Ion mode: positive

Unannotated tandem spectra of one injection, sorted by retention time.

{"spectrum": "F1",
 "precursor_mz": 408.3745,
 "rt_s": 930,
 "mz": [89.061,107.066,107.075,133.085,133.099,139.026,151.086,151.096,177.102,177.114,195.065,195.124,195.145,195.239,196.126,197.236,208.083,212.146,215.138,255.173,279.096,283.203,321.109,343.128,376.146,391.339,393.333,406.334],
 "RelativeIntensity": [96,14,30,208,51,14,28,49,20,139,18,999,125,15,54,14,16,14,14,14,14,17,16,34,14,21,16,33]}

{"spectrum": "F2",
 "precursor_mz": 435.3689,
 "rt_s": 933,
 "mz": [98.978,98.983,109.028,133.084,137.024,165.017,165.033,193.014,194.014,194.025,211.024,211.052,211.065,212.029,225.040,234.042,235.045,239.151,263.229,305.138,306.141,323.126,323.131,323.149,324.158,346.168,367.192,433.379],
 "RelativeIntensity": [28,30,28,29,21,122,23,999,46,27,363,46,31,51,39,36,26,75,19,357,73,24,35,178,34,29,20,19]}

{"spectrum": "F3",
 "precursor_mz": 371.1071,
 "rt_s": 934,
 "mz": [101.059,102.950,139.080,149.042,160.133,169.035,190.071,211.099,216.178,227.127,241.177,268.050,268.978,285.008,285.026,285.058,303.021,323.006,326.038,328.126,355.068,355.086,356.071,368.429,369.305,369.358,369.423,369.437],
 "RelativeIntensity": [83,116,154,86,83,116,139,88,88,114,91,86,272,459,164,86,230,106,101,91,578,108,209,999,535,86,149,202]}

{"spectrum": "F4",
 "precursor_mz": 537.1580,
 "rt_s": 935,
 "mz": [167.059,223.067,225.045,227.054,250.257,283.231,283.257,285.006,285.041,286.013,299.067,299.108,303.023,327.197,327.212,341.075,355.072,356.073,359.074,371.104,371.133,372.105,373.096,429.079,479.245,496.838,501.230,503.113],
 "RelativeIntensity": [158,861,776,191,161,151,184,145,151,174,585,148,155,329,273,230,638,329,309,999,125,187,125,141,181,181,207,184]}

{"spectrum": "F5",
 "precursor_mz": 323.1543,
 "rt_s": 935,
 "mz": [82.993,92.059,96.082,109.031,119.086,125.019,135.088,145.049,151.047,163.079,165.023,167.161,193.014,194.020,197.137,214.025,220.885,225.048,242.067,245.193,253.067,271.848,279.094,279.918,305.160,306.201,321.196,323.156],
 "RelativeIntensity": [367,367,470,426,999,455,426,441,397,455,838,411,838,602,426,529,485,661,455,426,397,543,705,529,529,514,779,764]}

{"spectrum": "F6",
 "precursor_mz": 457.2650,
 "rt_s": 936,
 "mz": [91.065,98.060,121.062,127.112,138.090,146.112,147.094,165.054,167.096,169.073,175.020,199.133,203.144,226.216,227.048,240.154,307.180,329.164,335.277,345.060,345.129,347.179,363.172,385.349,397.173,442.149,455.321,457.260],
 "RelativeIntensity": [87,82,82,77,84,70,80,82,70,80,72,154,70,94,72,72,72,75,77,72,265,72,106,70,75,75,84,999]}

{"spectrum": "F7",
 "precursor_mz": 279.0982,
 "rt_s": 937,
 "mz": [109.028,110.065,121.029,121.040,124.076,128.061,137.131,149.025,149.156,152.063,153.068,154.079,157.020,167.032,171.035,173.050,183.036,183.069,191.124,198.985,201.046,215.146,219.055,220.064,223.113,224.057,234.117,279.095],
 "RelativeIntensity": [18,36,73,33,19,24,18,438,20,30,30,49,20,35,31,72,18,21,22,18,23,19,257,32,32,18,20,999]}

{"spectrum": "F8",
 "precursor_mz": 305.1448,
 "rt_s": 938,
 "mz": [112.937,113.059,114.067,121.032,132.072,143.978,149.021,155.085,165.048,165.058,179.141,183.125,193.023,193.036,195.027,202.087,211.023,212.237,213.007,213.028,213.256,226.168,241.161,243.133,247.930,251.904,257.116,263.110],
 "RelativeIntensity": [100,999,139,135,96,100,243,100,131,131,96,123,201,112,100,104,459,116,120,112,108,112,96,127,123,108,104,108]}

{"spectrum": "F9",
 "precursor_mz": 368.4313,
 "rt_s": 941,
 "mz": [95.086,103.038,115.084,133.064,149.091,150.113,184.102,185.987,195.127,203.140,209.164,222.986,226.181,237.153,243.229,245.181,255.114,276.048,278.876,282.166,285.206,295.222,306.062,307.260,309.265,317.861,352.328,356.020],
 "RelativeIntensity": [548,580,451,516,419,484,532,387,999,484,451,451,596,435,419,500,516,371,467,629,500,548,451,419,435,419,709,645]}

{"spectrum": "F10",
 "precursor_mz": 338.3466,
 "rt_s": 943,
 "mz": [94.074,95.086,100.079,109.103,111.078,111.091,111.119,115.076,135.113,142.120,149.126,149.145,151.095,163.167,167.070,170.181,200.153,209.190,211.024,211.199,237.221,268.275,287.270,295.967,303.301,321.311,321.378,338.342],
 "RelativeIntensity": [166,216,286,146,211,191,166,156,166,141,246,146,452,176,181,141,161,291,161,171,151,156,171,161,331,412,141,999]}

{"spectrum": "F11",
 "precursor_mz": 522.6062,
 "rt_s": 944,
 "mz": [133.089,149.060,163.119,177.053,184.074,213.078,233.120,268.325,270.314,296.325,298.349,321.822,391.279,399.789,400.793,493.325,495.839,495.888,496.837,504.141,505.218,522.599],
 "RelativeIntensity": [17,29,21,26,13,29,24,12,93,19,82,21,10,29,21,10,94,14,59,12,10,999]}

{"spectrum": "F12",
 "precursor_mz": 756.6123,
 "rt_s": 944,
 "mz": [96.080,217.205,259.243,260.250,276.269,277.276,283.266,283.288,284.268,294.274,295.282,300.295,301.291,341.070,396.355,558.521,558.537,558.552,559.532,559.553,560.540,576.533,576.589,577.542,738.588,738.637,739.596,741.605],
 "RelativeIntensity": [57,53,93,52,999,228,542,64,153,120,56,149,53,44,72,74,77,39,79,48,66,286,50,178,493,70,319,65]}

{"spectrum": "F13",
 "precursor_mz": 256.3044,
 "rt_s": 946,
 "mz": [95.019,95.094,97.100,102.091,105.043,130.082,133.087,144.081,144.171,172.172,179.959,180.111,183.082,183.098,184.065,186.127,194.096,195.235,197.096,222.148,223.061,224.071,224.155,225.110,226.062,238.146,239.109,254.279],
 "RelativeIntensity": [203,246,195,210,239,130,152,210,999,232,188,138,232,195,210,217,167,167,203,217,232,181,188,203,246,210,253,210]}

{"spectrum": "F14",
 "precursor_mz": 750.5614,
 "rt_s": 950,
 "mz": [117.093,157.014,174.136,175.131,184.073,187.118,192.173,197.115,239.057,251.127,262.202,268.162,270.728,300.231,328.747,357.049,383.278,389.383,421.222,565.023,571.508,629.333,647.979,666.910,667.207,730.078,730.521,745.041],
 "RelativeIntensity": [711,515,530,893,515,515,484,469,484,500,500,545,530,999,605,500,469,590,802,484,515,560,636,469,515,484,515,500]}

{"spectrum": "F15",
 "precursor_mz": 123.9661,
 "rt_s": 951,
 "mz": [75.975,95.061,96.043,98.949,107.083,121.093,121.968,122.098,122.106],
 "RelativeIntensity": [49,235,487,106,203,244,625,999,455]}

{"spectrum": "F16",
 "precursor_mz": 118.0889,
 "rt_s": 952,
 "mz": [85.078,86.099,86.106,118.089],
 "RelativeIntensity": [120,124,136,999]}

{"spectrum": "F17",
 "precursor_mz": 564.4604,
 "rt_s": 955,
 "mz": [89.059,99.046,111.043,178.113,201.116,209.118,237.097,237.112,282.276,283.177,284.322,293.180,308.883,309.044,309.251,309.280,309.339,310.211,310.284,310.309,310.322,311.292,353.310,507.407,547.416,547.447,548.421,562.364],
 "RelativeIntensity": [61,24,16,18,17,36,16,57,23,15,13,19,13,15,26,999,39,13,251,52,43,19,18,26,75,46,68,17]}

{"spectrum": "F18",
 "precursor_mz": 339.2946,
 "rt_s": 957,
 "mz": [80.054,91.951,112.084,117.019,137.020,140.065,140.074,148.994,167.042,193.017,197.040,213.063,221.924,241.884,251.256,253.237,256.034,259.206,260.260,261.256,290.259,297.304,301.146,305.254,322.331,323.148,337.203,339.290],
 "RelativeIntensity": [57,41,52,68,44,52,67,39,39,35,54,41,37,43,44,54,59,39,37,50,50,33,57,37,50,63,33,999]}

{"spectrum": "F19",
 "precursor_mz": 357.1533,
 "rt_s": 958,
 "mz": [87.042,91.065,101.059,137.097,139.040,147.998,171.039,174.110,175.154,195.047,218.856,218.872,239.040,274.948,283.100,283.180,291.899,297.143,299.191,317.048,327.048,328.052,338.334,341.070,355.096,355.159,355.283,355.306],
 "RelativeIntensity": [588,520,438,397,369,328,438,397,328,356,342,492,369,356,369,397,342,369,492,342,903,780,424,835,438,397,342,999]}

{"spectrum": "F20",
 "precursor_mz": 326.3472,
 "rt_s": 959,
 "mz": [81.046,103.060,116.107,129.082,135.120,143.080,146.034,149.054,152.070,153.002,158.961,160.114,165.072,188.839,201.040,209.060,227.175,235.127,237.882,267.273,280.848,303.137,308.063,309.034,310.368,310.837,324.321,326.344],
 "RelativeIntensity": [13,17,13,18,13,15,14,15,13,14,14,15,14,14,14,13,14,16,14,14,13,13,20,15,15,14,13,999]}

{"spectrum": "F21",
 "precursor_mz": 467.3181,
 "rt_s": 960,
 "mz": [82.948,93.071,101.073,146.017,165.109,165.119,168.075,173.113,177.120,194.980,227.221,230.991,258.975,259.766,268.107,283.187,295.228,313.802,327.048,349.857,368.266,419.082,433.087,434.276,437.116,439.324,465.316,467.311],
 "RelativeIntensity": [211,160,160,194,177,245,160,166,166,211,234,166,171,166,160,303,166,194,183,166,166,166,166,183,177,200,245,999]}

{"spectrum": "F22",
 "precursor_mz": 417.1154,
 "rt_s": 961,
 "mz": [92.049,95.089,99.044,107.048,137.130,167.040,176.152,179.047,189.167,247.078,269.139,276.040,277.952,296.082,308.056,313.092,345.090,345.123,346.098,357.159,385.090,386.093,386.108,394.405,398.077,399.113,415.458,417.111],
 "RelativeIntensity": [119,112,102,102,105,102,105,214,102,105,109,126,119,197,153,112,241,285,105,146,496,302,204,116,102,102,109,999]}

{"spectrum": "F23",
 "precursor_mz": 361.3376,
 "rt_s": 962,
 "mz": [82.073,98.069,116.065,125.094,136.056,139.056,151.158,157.089,175.077,180.107,181.082,191.078,195.045,206.063,225.066,263.910,267.033,269.231,273.167,280.061,284.033,313.035,314.041,317.318,325.306,327.049,341.093,343.109],
 "RelativeIntensity": [220,279,229,220,262,212,364,212,245,220,262,245,220,229,254,279,245,254,212,279,305,245,271,237,305,999,330,254]}

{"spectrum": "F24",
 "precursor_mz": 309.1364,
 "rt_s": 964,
 "mz": [81.068,90.980,109.063,112.089,113.060,115.081,144.102,151.980,164.995,193.091,203.151,209.120,210.917,219.175,222.134,223.093,224.167,247.967,251.091,254.137,262.234,265.220,275.035,279.119,287.094,307.140,307.223,309.136],
 "RelativeIntensity": [175,181,144,144,154,175,197,170,144,133,165,159,122,144,122,197,128,122,133,122,175,128,165,154,170,191,207,999]}

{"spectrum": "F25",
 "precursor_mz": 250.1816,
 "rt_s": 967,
 "mz": [93.057,93.071,95.089,121.051,134.101,136.054,146.962,151.150,152.074,161.845,174.140,190.898,191.069,195.117,196.061,196.966,196.991,212.170,215.027,221.947,223.974,224.002,230.117,233.148,233.171,241.985,248.241,250.184],
 "RelativeIntensity": [242,322,419,258,145,161,274,266,210,266,226,266,250,210,274,999,306,242,242,169,282,218,250,274,153,854,193,266]}

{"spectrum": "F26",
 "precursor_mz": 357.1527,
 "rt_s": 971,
 "mz": [119.080,127.052,155.083,158.158,167.038,168.057,195.044,209.059,210.062,212.206,225.153,227.071,235.085,239.156,267.033,293.321,309.029,324.266,327.056,332.943,341.071,341.084,341.130,355.023,355.154,355.184,355.240,357.149],
 "RelativeIntensity": [33,30,30,33,25,42,65,59,24,31,25,27,25,24,26,27,28,26,80,30,45,34,26,31,283,44,29,999]}

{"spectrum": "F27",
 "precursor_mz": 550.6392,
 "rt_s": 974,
 "mz": [95.086,193.014,194.019,203.127,211.024,276.266,297.284,298.347,299.353,305.137,306.146,306.228,311.282,323.152,324.147,324.163,325.156,338.164,346.179,353.180,355.170,357.150,365.187,365.198,416.110,548.497,548.603,550.632],
 "RelativeIntensity": [15,104,29,28,25,13,13,190,14,62,51,13,14,40,27,28,12,14,15,13,13,24,12,13,12,12,19,999]}

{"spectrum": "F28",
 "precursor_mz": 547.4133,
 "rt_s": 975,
 "mz": [113.137,165.018,193.014,193.030,194.018,211.025,253.074,261.168,291.218,298.350,305.140,305.179,305.210,305.220,306.146,306.161,323.150,323.178,324.155,335.165,337.167,346.164,357.152,365.194,365.197,365.203,403.226,529.370],
 "RelativeIntensity": [40,86,873,151,65,401,55,42,45,103,999,81,38,37,124,54,764,99,132,45,90,51,54,111,111,94,40,37]}

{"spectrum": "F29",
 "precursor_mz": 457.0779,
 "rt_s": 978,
 "mz": [109.064,113.129,127.148,133.087,144.050,181.095,199.093,203.129,268.075,315.208,315.225,316.182,317.026,329.983,338.015,345.213,349.235,357.129,357.156,364.434,373.123,373.150,375.119,382.119,415.120,437.155,441.313,457.082],
 "RelativeIntensity": [208,253,208,214,188,389,201,214,227,357,350,221,227,221,195,188,201,260,324,227,597,195,234,227,285,214,272,999]}

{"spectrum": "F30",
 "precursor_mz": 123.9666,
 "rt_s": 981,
 "mz": [79.055,90.051,98.952,106.065,121.967,122.096,122.144,123.970],
 "RelativeIntensity": [113,120,205,184,829,999,198,390]}

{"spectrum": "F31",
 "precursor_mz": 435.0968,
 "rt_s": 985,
 "mz": [98.984,109.103,123.965,165.017,193.013,193.036,195.089,196.173,198.985,211.025,213.112,221.140,227.236,239.143,251.161,283.058,305.117,305.140,306.220,321.038,323.134,385.084,386.085,415.402,416.092,419.121,433.125,433.217],
 "RelativeIntensity": [999,123,139,123,503,230,139,119,155,206,119,135,194,206,119,182,143,218,119,123,143,325,143,123,127,147,250,127]}

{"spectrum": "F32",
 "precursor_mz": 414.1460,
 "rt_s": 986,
 "mz": [91.043,96.051,103.060,106.050,111.043,136.069,149.070,175.016,179.053,218.999,237.050,268.140,271.154,295.088,300.708,303.958,316.977,357.144,358.163,359.883,371.165,373.116,373.130,385.080,395.329,395.384,399.100,412.247],
 "RelativeIntensity": [287,148,173,153,193,153,168,148,183,213,213,153,455,178,153,158,168,999,148,168,188,272,396,376,183,163,218,168]}

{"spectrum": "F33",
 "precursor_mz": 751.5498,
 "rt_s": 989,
 "mz": [87.048,101.023,101.096,108.091,115.074,115.083,117.089,117.100,157.122,175.136,217.188,218.084,256.186,275.085,276.186,284.711,300.796,313.740,342.751,343.254,381.146,393.287,416.323,438.814,470.066,504.145,524.951,751.544],
 "RelativeIntensity": [448,175,397,165,422,180,386,170,263,283,165,196,201,170,170,252,340,170,273,190,201,180,196,180,170,221,232,999]}

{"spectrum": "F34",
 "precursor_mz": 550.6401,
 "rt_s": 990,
 "mz": [85.099,89.067,111.119,118.069,135.115,193.006,251.127,281.197,296.340,297.339,298.343,298.370,303.025,303.931,305.142,306.135,335.158,335.175,345.087,354.172,371.168,381.048,385.382,482.071,494.818,495.828,535.502,548.587],
 "RelativeIntensity": [252,140,148,140,152,559,144,148,168,212,999,252,136,140,288,288,192,204,160,252,140,260,144,136,136,176,184,136]}

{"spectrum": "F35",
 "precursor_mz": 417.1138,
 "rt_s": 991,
 "mz": [91.053,92.049,95.091,107.100,129.065,151.100,171.137,179.051,206.967,235.926,254.203,268.195,269.108,285.092,288.241,313.094,319.287,327.125,345.095,346.107,357.147,385.078,385.132,399.092,399.104,400.135,414.325,417.109],
 "RelativeIntensity": [72,133,79,72,74,95,122,115,68,74,68,83,74,68,72,135,110,70,110,79,286,221,115,331,228,70,124,999]}

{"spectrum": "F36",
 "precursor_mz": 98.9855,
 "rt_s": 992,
 "mz": [86.017,97.251,98.984],
 "RelativeIntensity": [52,67,999]}

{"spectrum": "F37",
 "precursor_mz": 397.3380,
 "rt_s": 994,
 "mz": [89.062,104.087,105.070,113.042,116.070,121.064,133.087,151.077,164.113,173.041,184.117,191.048,194.009,195.121,196.123,231.102,254.271,291.219,296.310,298.242,303.176,331.821,357.138,357.153,379.098,380.099,380.353,383.353],
 "RelativeIntensity": [377,333,322,344,322,355,344,400,311,344,322,344,333,611,367,344,333,322,367,500,999,367,644,889,444,389,333,344]}

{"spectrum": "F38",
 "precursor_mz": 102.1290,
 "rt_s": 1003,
 "mz": [82.158,83.069,100.076,102.129],
 "RelativeIntensity": [121,265,227,999]}

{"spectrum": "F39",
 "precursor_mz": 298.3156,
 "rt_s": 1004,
 "mz": [81.037,99.079,108.075,111.098,127.074,133.094,136.069,144.072,149.181,150.093,154.068,155.984,171.113,177.110,195.190,211.097,217.190,217.910,220.899,223.244,224.901,242.992,250.240,251.047,256.296,256.309,258.039,262.162],
 "RelativeIntensity": [868,815,526,526,841,763,394,605,473,789,841,763,631,552,500,605,710,500,710,578,999,605,657,421,736,763,789,710]}

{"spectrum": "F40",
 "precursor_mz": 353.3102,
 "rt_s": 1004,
 "mz": [87.043,103.075,112.118,133.085,143.005,161.018,169.180,181.093,183.976,188.028,188.118,205.113,207.079,216.129,219.046,225.126,228.117,245.228,306.105,311.182,311.272,320.262,321.323,330.921,335.280,337.352,351.215,351.272],
 "RelativeIntensity": [282,999,376,353,282,482,376,411,376,364,223,364,400,282,294,294,247,388,376,423,282,235,294,341,247,259,353,329]}

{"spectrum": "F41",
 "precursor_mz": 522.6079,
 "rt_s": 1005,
 "mz": [149.025,155.018,190.902,219.879,234.911,255.073,270.312,270.317,270.862,298.349,299.353,309.276,311.280,311.296,312.293,327.056,327.202,353.215,399.797,413.249,439.097,493.850,495.833,496.835,503.134,504.125,509.856,520.333],
 "RelativeIntensity": [186,154,204,159,145,150,213,313,222,749,245,236,145,595,263,231,213,159,418,173,154,213,999,345,168,254,191,245]}

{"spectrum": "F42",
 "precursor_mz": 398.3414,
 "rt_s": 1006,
 "mz": [98.984,105.079,136.111,148.994,159.118,172.934,179.051,216.199,224.119,228.191,230.191,239.149,255.126,271.177,273.967,276.051,284.196,320.355,322.281,338.322,339.153,357.083,358.859,359.114,359.169,360.049,395.295,396.459],
 "RelativeIntensity": [619,799,660,559,799,579,679,579,639,579,579,999,660,539,559,639,679,639,559,639,939,679,559,660,559,619,859,959]}

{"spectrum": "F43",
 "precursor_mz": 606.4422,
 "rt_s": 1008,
 "mz": [87.042,115.080,117.091,134.069,157.124,164.111,175.134,177.135,203.183,204.153,233.178,234.172,237.105,250.201,255.119,261.174,284.699,291.215,305.845,337.221,342.755,343.255,358.276,407.308,410.279,439.089,584.398,606.434],
 "RelativeIntensity": [999,458,623,285,376,270,481,691,285,323,714,488,541,285,368,353,293,586,330,323,488,488,285,676,323,751,315,743]}

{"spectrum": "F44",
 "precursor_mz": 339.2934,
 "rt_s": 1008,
 "mz": [95.088,98.984,109.029,121.101,142.935,142.953,142.964,152.061,163.101,171.137,192.139,193.012,208.098,225.238,235.141,245.931,301.136,301.159,301.181,305.137,306.137,321.312,335.050,337.003,337.156,337.223,337.245,337.267],
 "RelativeIntensity": [241,463,518,500,870,259,574,425,444,259,518,555,574,315,222,481,407,536,389,907,611,536,389,278,759,999,389,500]}

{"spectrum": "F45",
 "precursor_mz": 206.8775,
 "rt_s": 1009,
 "mz": [91.058,93.079,105.121,109.941,118.851,125.061,134.097,149.059,149.832,154.896,158.102,204.005],
 "RelativeIntensity": [240,278,68,68,225,195,135,999,53,195,195,75]}

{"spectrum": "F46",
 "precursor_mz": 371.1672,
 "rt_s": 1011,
 "mz": [81.079,101.062,114.891,115.112,149.128,178.997,205.066,211.208,225.041,234.227,257.221,263.204,275.257,283.265,287.158,303.250,313.325,324.324,325.085,336.146,368.428,369.168,369.182,369.300,369.345,369.389,369.430,371.166],
 "RelativeIntensity": [29,28,22,27,30,30,23,21,20,29,20,27,68,28,21,49,21,23,22,26,22,97,61,38,36,33,82,999]}

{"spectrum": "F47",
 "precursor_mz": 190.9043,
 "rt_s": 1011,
 "mz": [77.037,79.056,79.066,89.038,89.055,90.046,91.050,95.062,103.055,104.067,105.048,105.070,105.094,106.061,106.078,110.098,115.058,118.042,122.035,131.060,133.020,133.041,133.065,133.099,134.068,135.115,156.068,189.138],
 "RelativeIntensity": [32,96,16,121,28,101,28,16,61,27,47,870,28,20,82,15,16,29,55,20,22,20,999,16,40,16,16,32]}

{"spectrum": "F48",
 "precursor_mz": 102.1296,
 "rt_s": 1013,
 "mz": [72.831,92.308,100.145,102.129],
 "RelativeIntensity": [32,40,48,999]}

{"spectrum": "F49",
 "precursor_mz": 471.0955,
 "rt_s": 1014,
 "mz": [107.961,141.149,147.114,158.965,161.127,184.886,202.087,215.135,251.096,276.155,297.848,337.863,348.329,353.298,371.173,374.233,387.145,388.140,389.166,398.104,403.104,403.158,412.225,424.758,435.259,438.167,445.129,469.356],
 "RelativeIntensity": [258,258,226,234,258,242,289,390,281,258,258,234,234,242,570,258,999,460,359,312,265,351,258,234,375,234,258,414]}

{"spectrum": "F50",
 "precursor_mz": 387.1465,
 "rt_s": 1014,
 "mz": [90.976,91.051,129.058,133.097,140.073,145.103,165.082,177.120,187.022,200.864,218.873,227.131,229.152,243.240,249.916,289.032,289.907,299.849,315.100,319.912,340.878,353.111,371.278,384.343,385.079,385.181,385.430,387.143],
 "RelativeIntensity": [227,420,772,495,243,235,260,260,235,302,428,302,243,227,386,227,227,252,260,243,243,243,235,260,395,336,235,999]}

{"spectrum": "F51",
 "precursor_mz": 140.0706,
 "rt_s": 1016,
 "mz": [84.944,93.046,96.083,97.007,97.106,98.015,98.030,99.932,99.951,105.961,106.015,110.959,111.948,114.023,115.966,116.971,116.987,117.950,117.981,118.038,119.936,123.058,130.999,131.085,133.986,135.959,135.969,136.056],
 "RelativeIntensity": [70,99,139,164,109,149,199,104,134,70,358,75,129,119,109,999,244,134,99,139,104,139,164,70,139,477,253,114]}
